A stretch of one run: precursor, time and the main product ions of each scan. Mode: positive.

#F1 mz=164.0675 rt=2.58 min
- S 30-100%: 164.0671
- W 0-5%: 130.0499 / 125.0177 / 124.0549 / 129.0478 / 83.0785 / 123.0366 / 123.0706 / 136.0776 / 149.0135 / 122.0601 / 160.0454 / 149.0628

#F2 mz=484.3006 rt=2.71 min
- S 30-100%: 484.3012
- M 5-30%: 110.0711 / 86.0929 / 466.2791 / 156.0826 / 417.1931 / 95.0632 / 124.0758 / 358.1935 / 163.0882 / 230.1436 / 205.0872 / 263.1461
- W 0-5%: 482.2634

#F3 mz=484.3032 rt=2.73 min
- S 30-100%: 484.2983
- M 5-30%: 110.0705 / 156.0771 / 136.0745 / 466.3053 / 193.0814 / 263.1385 / 482.1846 / 358.1872 / 139.1069 / 482.2765 / 159.0504 / 180.0934 / 420.2874

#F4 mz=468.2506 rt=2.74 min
- S 30-100%: 344.1731 / 468.2542 / 285.1609 / 211.1216
- M 5-30%: 110.0715 / 343.1668 / 225.1402 / 269.1342 / 345.1771 / 286.1621 / 156.0794 / 212.1297 / 210.1154 / 120.0812

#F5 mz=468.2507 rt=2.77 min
- S 30-100%: 344.1739 / 285.1601 / 468.2507 / 345.1729 / 211.1242
- M 5-30%: 271.1461 / 225.1373 / 269.1314 / 210.1150 / 195.0941 / 196.0979 / 286.1603 / 343.1606 / 226.1436

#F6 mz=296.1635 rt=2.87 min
- S 30-100%: 124.0747 / 125.0822 / 126.0938 / 164.0719
- M 5-30%: 211.1231 / 136.0759 / 225.1385 / 285.1618 / 271.1460 / 283.1485 / 224.1298 / 264.1157 / 223.1271 / 98.9738

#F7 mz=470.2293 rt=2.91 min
- S 30-100%: 345.1455
- M 5-30%: 346.1497 / 470.2258 / 317.1492 / 226.1116 / 213.1396 / 198.0768
- W 0-5%: 281.1275 / 211.0902 / 267.1139 / 327.1296 / 124.0737 / 180.0803 / 213.1026

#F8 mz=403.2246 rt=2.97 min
- S 30-100%: 278.1402
- M 5-30%: 279.1411 / 236.1281 / 180.1013 / 303.1730 / 218.1175
- W 0-5%: 176.1086 / 132.0809 / 192.1043 / 260.1287 / 134.0940 / 200.1070 / 291.1811 / 158.0985

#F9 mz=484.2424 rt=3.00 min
- S 30-100%: 359.1625 / 271.1482
- M 5-30%: 360.1653 / 482.2379 / 180.1036 / 166.0923 / 210.1146 / 331.1626 / 332.1636 / 303.1683 / 299.1308 / 198.1133 / 197.1058 / 304.1637

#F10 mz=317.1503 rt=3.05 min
- S 30-100%: 299.1400 / 289.1527 / 317.1518 / 257.1266 / 271.1444 / 229.1324
- M 5-30%: 300.1396 / 186.1153 / 260.0831 / 201.0555 / 258.1343 / 239.1153 / 290.1647 / 230.1382

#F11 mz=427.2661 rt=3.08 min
- S 30-100%: 427.2650
- M 5-30%: 166.0850 / 302.1385 / 124.0651 / 190.0767 / 293.1004 / 378.1809 / 404.6722 / 412.2107 / 359.1055 / 183.0508 / 187.2067 / 265.1566 / 159.0907

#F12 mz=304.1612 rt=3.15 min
- S 30-100%: 148.0740 / 249.1828 / 166.0873 / 273.1634
- M 5-30%: 126.0906 / 232.1575 / 105.0676 / 149.0772 / 120.0783 / 274.1589 / 231.1797 / 106.0619 / 216.1231 / 299.1362

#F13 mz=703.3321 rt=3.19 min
- S 30-100%: 703.3421 / 453.1653 / 578.2470
- M 5-30%: 381.1469 / 455.1798 / 291.1156 / 307.1404 / 337.1557 / 354.1547 / 394.1552 / 437.1663 / 359.1643 / 395.1646 / 454.1826

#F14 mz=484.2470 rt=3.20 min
- S 30-100%: 359.1625
- M 5-30%: 360.1688 / 345.1428 / 301.1589 / 286.1383 / 322.1289 / 346.2148 / 271.1105 / 318.2000 / 154.0648 / 186.1334 / 342.1588 / 359.1100 / 360.1987

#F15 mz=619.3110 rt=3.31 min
- S 30-100%: 299.1396 / 587.2898 / 494.2294 / 588.2943 / 495.2313
- M 5-30%: 496.2393 / 316.1435 / 452.1980 / 302.1270 / 271.1416 / 303.1733 / 304.1426 / 209.1034 / 418.2194

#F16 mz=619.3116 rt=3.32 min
- S 30-100%: 587.2870 / 494.2287 / 588.2871
- M 5-30%: 299.1379 / 495.2325 / 496.2369 / 585.2654 / 164.0727 / 225.0984 / 452.2091 / 589.2897
- W 0-5%: 464.2204 / 260.1324 / 298.1353

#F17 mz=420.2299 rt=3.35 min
- S 30-100%: 295.1452 / 166.0903 / 130.0639
- M 5-30%: 296.1475 / 291.1674 / 166.0648 / 417.3549 / 180.1041 / 222.1128 / 418.3516 / 199.1572 / 81.0680 / 178.0794 / 133.0985

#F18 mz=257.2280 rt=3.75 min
- S 30-100%: 257.2287
- M 5-30%: 224.1286 / 81.0697 / 189.1646 / 158.0111 / 116.9482 / 121.0966 / 173.9862 / 89.0615 / 201.1596 / 149.0854 / 219.0396 / 93.0688 / 239.0907

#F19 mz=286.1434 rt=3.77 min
- S 30-100%: 286.1458 / 201.0557
- M 5-30%: 143.0490 / 115.0563 / 131.0488 / 135.0418 / 172.0462 / 235.1386 / 87.1015 / 95.0865 / 171.0422 / 173.0658 / 159.0433
- W 0-5%: 161.0600

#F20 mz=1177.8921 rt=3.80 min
- S 30-100%: 357.2793 / 375.2900
- M 5-30%: 358.2830 / 376.2941 / 321.2567 / 339.2635 / 749.5688
- W 0-5%: 359.2923 / 201.1659 / 243.2101 / 750.5935 / 215.1820 / 175.1476 / 187.1483

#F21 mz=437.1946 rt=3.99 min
- S 30-100%: 437.1971
- M 5-30%: 297.2442 / 184.0887 / 432.5169 / 381.3149 / 159.1240 / 247.1310 / 97.0635 / 95.0702 / 204.0841
- W 0-5%: 397.6915 / 136.0809 / 399.3236 / 349.2501

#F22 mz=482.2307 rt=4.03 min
- S 30-100%: 482.2280
- M 5-30%: 408.1949 / 348.1664 / 467.2057 / 394.1744 / 468.2117 / 409.1967 / 364.1308 / 343.1320 / 299.1445 / 263.1420 / 271.1210 / 392.1620 / 335.1272

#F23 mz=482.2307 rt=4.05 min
- S 30-100%: 482.2332
- M 5-30%: 408.1881 / 301.1524 / 95.0847 / 189.1327 / 299.1407 / 468.2103
- W 0-5%: 409.1929 / 480.3379 / 320.1369 / 190.9171 / 467.2136 / 149.0929 / 299.2599

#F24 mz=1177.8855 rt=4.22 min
- S 30-100%: 357.2801 / 785.5925
- M 5-30%: 358.2830 / 786.5945 / 375.2887 / 339.2698
- W 0-5%: 215.1789 / 221.1554 / 321.2567 / 783.5762 / 787.5955 / 247.1713 / 149.1332 / 767.5720

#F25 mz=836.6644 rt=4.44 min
- S 30-100%: 836.6567 / 582.8561 / 329.0470
- M 5-30%: 257.0569 / 200.0582 / 583.8586 / 205.0659 / 509.8618 / 229.0596 / 217.0646 / 189.0656 / 190.0745 / 245.0607 / 383.9567

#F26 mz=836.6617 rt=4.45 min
- S 30-100%: 836.6619 / 582.8521
- M 5-30%: 329.0457 / 200.0619 / 201.0663 / 583.8559 / 273.0589 / 257.0639 / 285.0530 / 189.0695
- W 0-5%: 217.0627 / 681.7603 / 724.7424 / 256.0500

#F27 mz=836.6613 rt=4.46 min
- S 30-100%: 836.6612 / 582.8501
- M 5-30%: 329.0423 / 200.0634 / 256.0525 / 229.0674 / 583.8535
- W 0-5%: 189.0694 / 509.8581 / 228.0531 / 257.0585 / 190.0715 / 284.0547 / 371.9638

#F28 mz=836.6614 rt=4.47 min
- S 30-100%: 836.6632 / 582.8546
- M 5-30%: 329.0468 / 583.8523 / 189.0692 / 200.0603 / 256.0527 / 284.0477 / 330.0487
- W 0-5%: 273.0571 / 509.8603 / 187.0569 / 245.0603 / 228.0546

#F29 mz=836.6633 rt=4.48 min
- S 30-100%: 836.6632
- M 5-30%: 582.8518 / 329.0426 / 200.0622 / 189.0673 / 273.0558 / 583.8604
- W 0-5%: 509.8591 / 245.0679 / 205.0686 / 724.7469 / 330.0498 / 427.9467 / 537.8513

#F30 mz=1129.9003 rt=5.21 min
- S 30-100%: 359.2955
- M 5-30%: 360.3019 / 341.2805 / 735.5930 / 149.1336 / 753.6122 / 277.2141 / 323.2777 / 121.1002
- W 0-5%: 209.1568 / 175.1458 / 163.1504 / 177.1652 / 249.1811
